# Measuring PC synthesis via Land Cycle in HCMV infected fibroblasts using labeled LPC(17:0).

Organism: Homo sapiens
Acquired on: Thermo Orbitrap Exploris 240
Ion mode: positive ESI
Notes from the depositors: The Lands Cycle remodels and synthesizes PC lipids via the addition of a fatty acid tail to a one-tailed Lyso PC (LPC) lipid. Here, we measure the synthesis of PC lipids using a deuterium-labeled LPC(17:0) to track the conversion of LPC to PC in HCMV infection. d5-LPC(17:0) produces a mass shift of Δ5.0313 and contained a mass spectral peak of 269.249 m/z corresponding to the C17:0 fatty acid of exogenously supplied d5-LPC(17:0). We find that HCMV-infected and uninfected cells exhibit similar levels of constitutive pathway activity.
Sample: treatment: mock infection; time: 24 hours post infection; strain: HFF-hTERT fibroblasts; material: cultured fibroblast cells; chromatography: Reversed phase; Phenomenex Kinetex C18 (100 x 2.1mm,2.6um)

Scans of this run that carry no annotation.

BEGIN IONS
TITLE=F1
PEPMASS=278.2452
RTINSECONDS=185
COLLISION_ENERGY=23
80.9479 39
155.1784 38
228.9657 39
278.2451 100
END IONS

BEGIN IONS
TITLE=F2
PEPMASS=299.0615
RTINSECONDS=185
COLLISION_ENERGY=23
57.9846 51
63.0310 57
63.0756 61
81.0784 51
225.1264 100
228.9657 87
231.9743 57
299.0616 94
END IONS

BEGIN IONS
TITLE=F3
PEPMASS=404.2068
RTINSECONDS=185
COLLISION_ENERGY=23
101.9803 77
114.8853 75
230.2769 87
310.2524 80
334.2386 100
END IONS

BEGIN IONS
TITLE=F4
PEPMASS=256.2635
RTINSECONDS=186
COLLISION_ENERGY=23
256.2632 100
END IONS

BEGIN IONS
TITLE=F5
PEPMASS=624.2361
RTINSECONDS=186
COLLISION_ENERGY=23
106.8617 17
202.0779 100
203.0863 21
218.9993 18
228.9721 21
END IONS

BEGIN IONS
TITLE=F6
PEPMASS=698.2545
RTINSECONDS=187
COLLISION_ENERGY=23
202.0775 100
263.8029 22
369.1219 28
566.2684 20
681.9018 21
END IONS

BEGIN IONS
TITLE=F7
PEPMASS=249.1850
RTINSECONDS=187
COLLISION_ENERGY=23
117.1433 10
202.0777 34
249.1839 100
END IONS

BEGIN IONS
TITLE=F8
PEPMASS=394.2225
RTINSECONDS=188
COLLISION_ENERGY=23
56.0834 17
62.0740 16
71.9867 22
80.9477 17
202.0777 100
217.8945 19
280.1293 17
372.7509 21
376.9289 18
END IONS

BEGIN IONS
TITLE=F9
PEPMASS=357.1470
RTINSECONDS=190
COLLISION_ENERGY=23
52.0040 6
114.9445 6
162.0818 7
287.0052 5
295.9077 5
357.1470 100
END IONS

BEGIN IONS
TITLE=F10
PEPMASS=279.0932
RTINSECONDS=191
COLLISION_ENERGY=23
90.8765 6
113.8980 5
161.0849 6
228.9699 6
258.8037 6
279.0934 100
END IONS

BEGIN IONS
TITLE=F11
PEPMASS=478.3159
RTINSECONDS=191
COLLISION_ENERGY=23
111.0995 83
214.2681 93
415.1421 83
418.9533 100
END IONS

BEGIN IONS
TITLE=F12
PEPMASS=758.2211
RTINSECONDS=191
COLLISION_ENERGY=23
80.9479 12
84.1109 4
89.0182 4
96.9505 4
149.0451 8
167.0558 9
187.9891 4
202.0894 9
221.0844 13
225.0441 8
239.0950 14
281.0509 33
299.0616 100
301.3251 4
341.0173 11
355.0697 38
359.0282 36
415.0366 37
429.0881 59
503.1077 49
END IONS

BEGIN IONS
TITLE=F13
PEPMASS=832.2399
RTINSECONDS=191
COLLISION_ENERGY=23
117.8937 8
123.0211 8
149.0454 8
186.1758 8
228.9604 11
228.9719 11
239.0955 17
281.0511 13
293.7041 7
299.0619 26
341.0188 8
355.0695 100
359.0295 9
397.3009 7
400.4219 7
415.0352 13
429.0885 15
432.8114 8
491.3134 8
566.8415 9
739.0938 8
END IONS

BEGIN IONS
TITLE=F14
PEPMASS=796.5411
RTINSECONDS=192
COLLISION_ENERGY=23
89.0598 37
133.0861 100
149.9736 36
198.0449 34
199.8502 39
201.0713 32
277.2172 50
282.9649 35
309.1909 42
554.0850 38
727.3324 44
796.5343 78
END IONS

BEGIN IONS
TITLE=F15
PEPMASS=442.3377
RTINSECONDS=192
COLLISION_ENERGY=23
83.0954 50
84.9065 54
98.0032 58
141.0322 59
202.0894 100
286.0651 55
403.8784 56
409.7101 53
414.1384 58
END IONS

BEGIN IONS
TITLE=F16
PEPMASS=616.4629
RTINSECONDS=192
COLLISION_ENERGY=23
117.0914 100
134.9471 60
165.0807 62
175.1331 80
218.1138 63
228.9659 78
255.3076 61
313.1516 57
END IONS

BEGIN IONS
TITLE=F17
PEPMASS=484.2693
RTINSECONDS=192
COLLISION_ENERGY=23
77.0957 35
89.0601 40
90.1076 36
101.9571 35
111.8572 33
115.0291 34
117.0584 32
339.1725 45
453.1544 43
484.2736 100
END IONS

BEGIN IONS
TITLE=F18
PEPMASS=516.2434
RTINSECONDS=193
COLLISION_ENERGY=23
89.9857 1
202.0895 2
228.9656 2
516.2429 100
END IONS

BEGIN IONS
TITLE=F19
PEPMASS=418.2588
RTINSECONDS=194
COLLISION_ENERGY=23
68.1517 87
106.5725 83
107.4266 96
109.1850 69
115.1378 71
123.1681 87
132.0964 100
150.6243 77
179.3028 75
201.4889 83
END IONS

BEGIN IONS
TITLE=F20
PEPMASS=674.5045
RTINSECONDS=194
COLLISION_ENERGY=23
75.0184 84
80.9479 89
96.8928 92
119.1166 98
119.8347 92
132.1019 96
147.9979 94
207.9848 93
210.8983 82
262.3044 82
330.3730 100
621.5037 97
END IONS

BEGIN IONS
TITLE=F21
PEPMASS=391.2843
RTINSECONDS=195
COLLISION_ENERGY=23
60.9826 89
89.1247 93
90.0989 100
187.1177 92
187.9377 87
206.9462 92
END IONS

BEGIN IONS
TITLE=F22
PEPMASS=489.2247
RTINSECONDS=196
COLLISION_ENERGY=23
60.0503 5
132.9138 5
177.1298 6
369.2503 5
489.2249 100
END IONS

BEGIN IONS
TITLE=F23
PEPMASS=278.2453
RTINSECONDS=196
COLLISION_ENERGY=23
66.9545 74
92.9777 69
114.1251 72
138.9469 90
178.9543 71
237.1942 70
278.2444 100
END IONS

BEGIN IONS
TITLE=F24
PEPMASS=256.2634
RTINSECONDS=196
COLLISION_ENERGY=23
256.2633 100
END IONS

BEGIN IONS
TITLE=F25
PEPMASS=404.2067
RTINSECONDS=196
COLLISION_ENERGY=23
93.9780 44
164.1844 42
202.0894 100
205.9007 46
229.2827 41
269.1898 48
END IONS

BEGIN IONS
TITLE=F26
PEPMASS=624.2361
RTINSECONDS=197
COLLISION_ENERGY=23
87.0015 58
168.9298 65
176.8204 56
228.9711 100
253.8239 58
283.8163 64
END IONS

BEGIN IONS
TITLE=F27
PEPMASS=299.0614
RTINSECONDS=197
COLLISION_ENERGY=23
62.9936 24
129.0546 23
144.1799 22
199.0736 100
216.0640 24
222.0885 21
225.1280 45
231.0161 27
244.1964 23
299.0620 48
END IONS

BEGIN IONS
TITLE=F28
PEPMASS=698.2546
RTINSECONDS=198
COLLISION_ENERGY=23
80.9477 100
94.0995 72
125.1039 80
126.9549 84
165.9168 79
339.1089 94
END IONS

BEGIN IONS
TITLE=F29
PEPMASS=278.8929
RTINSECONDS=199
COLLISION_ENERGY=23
133.1255 100
147.9448 82
END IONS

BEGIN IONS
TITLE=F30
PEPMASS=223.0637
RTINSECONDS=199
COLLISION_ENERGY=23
135.9767 13
223.0635 100
END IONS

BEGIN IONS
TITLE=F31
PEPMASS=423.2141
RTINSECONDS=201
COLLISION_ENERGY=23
63.0099 6
79.0612 6
153.8019 7
230.8208 7
269.0231 6
322.8848 6
423.2144 100
END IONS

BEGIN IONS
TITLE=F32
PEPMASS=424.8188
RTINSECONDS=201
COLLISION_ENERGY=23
113.9768 100
365.9151 89
END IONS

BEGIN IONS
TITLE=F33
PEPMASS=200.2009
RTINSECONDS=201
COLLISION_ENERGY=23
88.0758 1
200.2009 100
END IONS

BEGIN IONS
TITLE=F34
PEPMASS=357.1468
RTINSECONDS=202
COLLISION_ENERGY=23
92.1248 8
163.8021 8
236.8450 8
287.0064 8
357.1459 100
END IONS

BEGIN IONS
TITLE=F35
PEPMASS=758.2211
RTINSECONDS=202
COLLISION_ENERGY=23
80.9480 10
149.0449 11
167.0557 8
193.0468 5
202.0776 33
218.7608 5
221.0848 23
225.0431 10
239.0950 16
248.2955 6
281.0510 37
299.0618 100
341.0184 7
355.0700 44
359.0285 45
415.0366 47
429.0886 64
462.1895 6
503.1067 61
758.2203 9
END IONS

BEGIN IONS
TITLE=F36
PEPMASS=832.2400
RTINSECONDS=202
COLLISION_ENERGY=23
126.9815 11
202.0775 49
228.9685 11
230.8460 8
239.0948 15
281.0513 14
299.0620 29
355.0699 100
415.0380 20
429.0894 25
473.3854 11
503.1086 10
591.7457 9
701.9999 12
END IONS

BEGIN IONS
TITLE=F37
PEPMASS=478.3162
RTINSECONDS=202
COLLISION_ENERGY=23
53.0299 20
110.0865 20
110.9387 20
153.9664 22
202.0782 100
269.8666 26
355.0998 21
355.2096 18
END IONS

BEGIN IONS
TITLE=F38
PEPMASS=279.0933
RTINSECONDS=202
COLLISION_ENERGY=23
202.0776 27
279.0933 100
END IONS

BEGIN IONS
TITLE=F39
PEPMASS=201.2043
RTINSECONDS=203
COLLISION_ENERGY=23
55.8907 2
69.0787 2
129.1689 2
146.9926 2
201.2045 100
END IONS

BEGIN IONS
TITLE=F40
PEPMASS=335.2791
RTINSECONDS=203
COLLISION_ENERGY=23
77.9962 18
202.0774 100
228.9685 16
328.9324 16
END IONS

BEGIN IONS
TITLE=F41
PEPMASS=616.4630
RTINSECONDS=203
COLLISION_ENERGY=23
85.1086 15
117.0914 14
129.9532 14
202.0779 100
260.2471 15
297.8411 13
398.8191 15
419.3171 14
430.9550 12
435.1862 16
485.4653 14
512.9841 13
517.5298 14
539.9528 14
550.6149 14
END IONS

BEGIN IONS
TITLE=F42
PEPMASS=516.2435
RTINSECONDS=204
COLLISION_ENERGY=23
228.9665 3
229.2779 2
268.8368 2
271.0641 2
516.2420 100
END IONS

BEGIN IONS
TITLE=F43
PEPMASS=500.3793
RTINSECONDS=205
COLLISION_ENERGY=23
64.3181 64
68.3591 54
69.4709 62
73.3481 69
81.7251 63
82.4237 58
159.4026 63
202.0895 100
289.6188 58
366.9960 63
END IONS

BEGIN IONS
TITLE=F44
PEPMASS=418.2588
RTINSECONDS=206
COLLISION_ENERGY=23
125.0227 51
188.0051 51
202.0895 71
228.9635 100
275.2570 43
297.3638 43
345.7991 44
389.0366 58
END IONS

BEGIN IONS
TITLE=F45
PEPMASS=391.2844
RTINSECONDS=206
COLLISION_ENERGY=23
63.3863 87
65.3682 100
124.5030 70
141.7710 78
257.9242 84
END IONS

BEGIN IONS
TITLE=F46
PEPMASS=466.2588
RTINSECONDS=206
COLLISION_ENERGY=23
85.9604 63
202.0894 100
220.0828 62
228.9656 79
259.9898 72
306.6891 62
380.2126 66
END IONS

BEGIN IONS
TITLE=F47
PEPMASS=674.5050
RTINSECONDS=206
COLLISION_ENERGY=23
87.8825 96
119.0165 92
168.0835 90
200.0630 100
305.9261 88
374.8152 86
535.7961 94
END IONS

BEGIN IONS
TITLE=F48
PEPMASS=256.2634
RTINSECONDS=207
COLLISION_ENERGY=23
256.2633 100
END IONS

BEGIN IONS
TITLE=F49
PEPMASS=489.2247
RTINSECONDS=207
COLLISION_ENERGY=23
52.0410 6
85.0212 6
150.1723 5
163.1773 6
418.9947 10
464.4170 6
489.2246 100
END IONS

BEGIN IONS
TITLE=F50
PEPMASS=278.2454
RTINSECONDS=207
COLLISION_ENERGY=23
165.1007 53
217.2437 45
258.1011 46
278.2459 100
END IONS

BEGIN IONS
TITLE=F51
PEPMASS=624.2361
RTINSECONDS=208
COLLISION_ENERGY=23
86.1059 55
134.9698 50
202.0895 100
251.2813 52
469.0593 64
END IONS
